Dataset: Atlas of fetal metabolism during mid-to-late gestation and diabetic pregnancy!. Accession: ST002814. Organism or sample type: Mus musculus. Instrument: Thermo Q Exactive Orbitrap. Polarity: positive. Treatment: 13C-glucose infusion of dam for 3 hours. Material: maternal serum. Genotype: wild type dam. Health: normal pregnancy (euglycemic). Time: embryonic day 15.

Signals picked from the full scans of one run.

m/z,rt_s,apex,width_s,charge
873.7703,1453,4.6e3,57,-
111.0805,1453,3.3e3,28,-
876.7963,1456,9.2e3,128,1
212.1154,1456,6.7e3,21,-
170.1537,1456,4.1e3,50,-
199.1322,1460,3.3e3,43,-
346.0078,1463,9.6e3,111,-
200.9675,1463,4.1e3,64,-
239.2358,1463,4.1e3,39,-
370.1847,1463,3.8e3,28,-
193.0013,1467,1.2e4,245,-
872.7669,1467,6.3e3,110,-
241.1437,1467,3.8e3,50,-
231.1582,1467,3.1e3,32,-
212.0757,1470,5.1e3,25,-
192.1377,1474,4.1e3,68,-
89.0712,1474,3.5e3,28,-
366.9154,1474,3.3e3,21,-
212.0109,1477,1.9e4,46,-
258.2782,1477,4.8e3,71,-
241.2155,1477,3.5e3,43,-
171.1718,1481,8.6e3,108,-
226.1219,1481,3.9e3,25,-
206.1387,1481,3.9e3,57,-
327.0764,1485,4.6e3,39,-
242.1742,1485,4.1e3,96,-
444.8924,1492,4.3e3,85,-
370.1845,1492,3.9e3,28,-
238.1986,1492,3.7e3,54,-
251.0535,1492,3.7e3,25,-
229.1258,1492,3.7e3,36,-
179.1061,1495,4.7e3,128,-
201.1479,1495,3.9e3,39,-
230.2470,1499,4.3e4,71,1
321.9124,1499,4.3e3,32,-
319.1650,1499,4.1e3,50,-
223.1683,1499,3.9e3,57,-
304.2986,1502,9.0e3,78,-
208.1540,1502,4.2e3,39,-
243.1945,1502,4.0e3,71,-
